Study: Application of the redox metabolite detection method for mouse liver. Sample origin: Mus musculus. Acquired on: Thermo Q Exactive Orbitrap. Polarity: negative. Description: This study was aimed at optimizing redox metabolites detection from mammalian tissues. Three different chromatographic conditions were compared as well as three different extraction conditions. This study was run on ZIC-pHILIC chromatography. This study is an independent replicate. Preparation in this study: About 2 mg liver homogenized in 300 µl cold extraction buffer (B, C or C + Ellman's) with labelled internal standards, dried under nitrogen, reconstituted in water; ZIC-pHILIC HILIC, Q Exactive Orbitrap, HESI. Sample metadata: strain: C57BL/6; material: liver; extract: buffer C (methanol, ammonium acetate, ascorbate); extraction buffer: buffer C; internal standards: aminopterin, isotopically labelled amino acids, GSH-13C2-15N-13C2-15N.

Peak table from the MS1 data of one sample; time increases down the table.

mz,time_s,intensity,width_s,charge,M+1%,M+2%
224.916,739,7.6e4,86,-,-,-
297.883,739,4.7e4,32,-,-,-
93.019,739,2.8e4,15,-,-,-
167.038,739,2.1e4,20,-,-,-
162.960,741,1.0e5,31,-,-,-
96.977,741,7.2e4,15,-,-,-
192.920,741,5.9e4,103,-,-,-
351.057,741,3.6e4,6,-,-,-
213.143,741,2.4e4,123,-,-,-
90.028,741,2.4e4,70,-,-,-
159.103,741,2.0e4,48,-,-,-
276.932,744,2.4e4,13,-,-,-
166.054,748,8.2e4,546,-,-,-
625.188,748,2.6e4,11,-,-,-
92.025,748,2.2e4,70,-,-,-
138.942,748,2.1e4,26,-,-,-
239.140,750,3.5e4,15,-,-,-
151.077,750,2.5e4,171,-,-,-
135.945,750,2.3e4,77,-,-,-
155.071,752,3.3e4,142,-,-,-
280.873,752,3.0e4,51,-,-,-
176.942,752,2.8e4,57,-,-,-
127.999,752,2.5e4,15,-,-,-
155.947,752,2.2e4,26,-,-,-
192.103,752,2.0e4,22,-,-,-
264.908,755,3.3e4,57,-,-,-
394.852,755,3.3e4,7,-,-,-
199.134,755,2.7e4,15,-,-,-
93.019,755,2.7e4,11,-,-,-
292.891,755,2.2e4,19,-,-,-
304.061,757,6.6e4,13,-,-,-
101.061,759,1.5e5,79,-,-,-
162.960,759,1.3e5,22,-,-,-
166.023,759,3.4e4,175,-,-,-
153.092,759,3.1e4,55,-,-,-
114.020,759,2.6e4,68,-,-,-
179.989,759,2.2e4,33,-,-,-
107.934,759,2.1e4,59,-,-,-
93.019,763,3.4e4,9,-,-,-
116.983,763,2.9e4,24,-,-,-
223.134,763,2.1e4,19,-,-,-
234.872,766,3.4e4,10,-,-,-
237.871,766,2.6e4,23,-,-,-
163.077,766,2.2e4,24,-,-,-
112.999,766,2.1e4,33,-,-,-
169.098,766,2.0e4,61,-,-,-
240.871,768,4.7e4,20,-,-,-
238.870,768,3.3e4,11,3,55,-
93.019,770,2.8e4,18,-,-,-
126.020,770,2.7e4,59,-,-,-
579.028,770,2.4e4,12,-,-,-
376.987,772,2.2e4,22,-,-,-
167.038,772,2.2e4,28,-,-,-
285.154,774,4.4e4,18,-,-,-
179.056,774,2.3e4,26,-,-,-
459.327,774,2.2e4,13,-,-,-
139.077,774,2.0e4,26,-,-,-
189.004,776,1.2e5,15,-,-,-
251.016,776,4.3e4,65,-,-,-
171.075,776,3.0e4,22,-,-,-
349.042,776,2.8e4,14,-,-,-
295.885,776,2.6e4,14,-,-,-
395.968,776,2.2e4,7,-,-,-
271.022,776,2.2e4,19,-,-,-
96.985,776,2.2e4,48,-,-,-
96.977,779,6.9e4,15,-,-,-
116.080,779,3.0e4,184,-,-,-
86.025,779,2.7e4,74,-,-,-
139.015,779,2.1e4,15,-,-,-
264.908,781,3.6e4,4,-,-,-
117.056,781,3.0e4,53,-,-,-
306.898,781,2.6e4,11,-,-,-
157.051,781,2.3e4,94,-,-,-
260.929,781,2.1e4,11,-,-,-
162.960,783,1.4e5,9,-,-,-
112.999,785,2.4e4,55,-,-,-
119.035,787,2.5e4,20,-,-,-
340.204,790,2.8e4,57,-,-,-
233.191,792,2.4e4,15,-,-,-
288.887,792,2.0e4,10,-,-,-
198.954,794,7.5e4,234,-,-,-
258.921,794,4.9e4,73,-,-,-
93.019,794,3.2e4,20,-,-,-
241.145,794,3.2e4,20,-,-,-
280.905,794,3.0e4,43,-,-,-
312.902,794,2.3e4,5,-,-,-
199.098,796,3.1e4,139,-,-,-
220.936,798,2.6e4,13,-,-,-
331.000,801,2.0e4,13,-,-,-
362.855,801,2.0e4,22,-,-,-
394.966,803,1.7e5,5,-,-,-
177.029,803,5.4e4,18,-,-,-
286.060,803,5.0e4,6,-,-,-
74.994,803,4.1e4,269,-,-,-
297.883,803,2.8e4,5,-,-,-
125.061,803,2.3e4,115,-,-,-
144.976,803,2.3e4,158,-,-,-
114.936,803,2.2e4,18,-,-,-
152.035,805,3.7e4,53,-,-,-
127.040,805,2.6e4,91,-,-,-
268.924,809,2.2e4,11,-,-,-
196.936,812,2.6e4,26,-,-,-
180.958,814,7.4e4,334,-,-,-
158.976,814,2.7e4,20,-,-,-
163.077,814,2.2e4,42,-,-,-
400.869,816,3.0e4,4,-,-,-
130.051,816,2.1e4,39,-,-,-
134.973,818,2.7e4,86,-,-,-
162.960,820,1.6e5,66,-,-,-
246.930,820,5.3e4,73,1,18,23
352.895,820,2.4e4,4,-,-,-
256.890,825,4.3e4,55,-,-,-
96.985,825,2.5e4,50,-,-,-
94.030,825,2.3e4,46,-,-,-
346.878,825,2.2e4,7,-,-,-
159.030,825,2.2e4,18,-,-,-
93.019,827,3.1e4,39,-,-,-
166.957,827,2.5e4,105,-,-,-
133.066,827,2.2e4,85,-,-,-
136.962,827,2.1e4,18,-,-,-
235.905,829,2.4e4,18,-,-,-
153.092,831,3.0e4,45,-,-,-
140.966,836,4.5e4,155,-,-,-
185.118,836,3.7e4,150,-,-,-
117.056,836,2.7e4,127,-,-,-
220.147,838,3.5e4,7,-,-,-
159.103,838,2.5e4,56,-,-,-
92.025,838,2.5e4,38,-,-,-
154.087,838,2.5e4,81,-,-,-
227.072,840,3.3e4,30,-,-,-
123.009,840,3.0e4,18,-,-,-
294.135,840,2.9e4,29,-,-,-
145.087,840,2.1e4,40,-,-,-
147.030,842,1.3e5,184,-,-,-
177.029,842,4.1e4,30,-,-,-
286.060,842,2.8e4,9,-,-,-
294.180,842,2.8e4,25,-,-,-
139.015,842,2.8e4,24,-,-,-
179.056,842,2.7e4,46,-,-,-
169.098,842,2.4e4,52,-,-,-
174.017,842,2.2e4,20,-,-,-
211.134,842,2.1e4,41,-,-,-
154.947,843,1.8e5,151,-,-,-
155.947,843,2.1e4,21,-,-,-
232.925,846,1.0e5,128,-,-,-
173.958,846,6.3e4,134,-,-,-
391.003,846,3.8e4,18,-,-,-
194.906,846,3.8e4,39,-,-,-
351.010,846,3.6e4,23,-,-,-
97.030,846,2.6e4,63,-,-,-
397.020,846,2.1e4,10,-,-,-
243.081,846,2.1e4,8,-,-,-
313.186,848,8.8e4,18,1,20,-
185.091,848,6.5e4,24,-,-,-
285.038,848,4.4e4,18,-,-,-
291.055,848,3.5e4,6,-,-,-
203.089,848,3.1e4,17,-,-,-
357.027,848,3.1e4,22,-,-,-
298.047,848,2.7e4,8,-,-,-
276.932,848,2.4e4,6,-,-,-
128.035,849,1.3e5,25,-,-,-
174.955,849,4.4e4,58,-,-,-
219.066,849,3.4e4,22,-,-,-
319.064,849,2.6e4,12,-,-,-
127.999,849,2.1e4,43,-,-,-
153.113,851,2.5e4,14,-,-,-
230.076,851,2.4e4,21,-,-,-
163.113,851,2.1e4,80,-,-,-
462.992,851,2.0e4,6,-,-,-
93.019,852,2.7e4,20,-,-,-
139.015,852,2.2e4,15,-,-,-
116.035,855,2.5e4,118,-,-,-
456.974,855,2.1e4,24,-,-,-
173.118,855,2.0e4,11,-,-,-
244.167,857,3.5e4,15,-,-,-
286.060,857,2.1e4,3,-,-,-
162.093,857,2.1e4,20,-,-,-
257.925,858,2.2e4,5,-,-,-
187.061,858,2.0e4,9,-,-,-
238.889,861,3.6e4,17,-,-,-
254.015,863,3.5e4,15,-,-,-
235.954,863,2.7e4,35,-,-,-
124.007,864,9.8e4,8,-,-,-
286.060,864,7.1e4,4,-,-,-
295.885,864,4.0e4,3,-,-,-
133.014,864,3.3e4,8,-,-,-
611.147,864,2.8e4,5,-,-,-
346.056,864,2.8e4,5,-,-,-
297.883,864,2.2e4,3,-,-,-
86.000,864,2.1e4,27,-,-,-
93.019,866,3.0e4,6,-,-,-
176.942,866,2.1e4,14,-,-,-
228.205,867,3.0e4,60,-,-,-
165.997,867,2.5e4,60,-,-,-
112.937,867,2.2e4,18,-,-,-
153.067,867,2.1e4,12,-,-,-
108.046,867,2.1e4,14,-,-,-
220.936,869,3.2e4,16,-,-,-
320.896,869,2.8e4,18,-,-,-
96.009,869,2.6e4,80,-,-,-
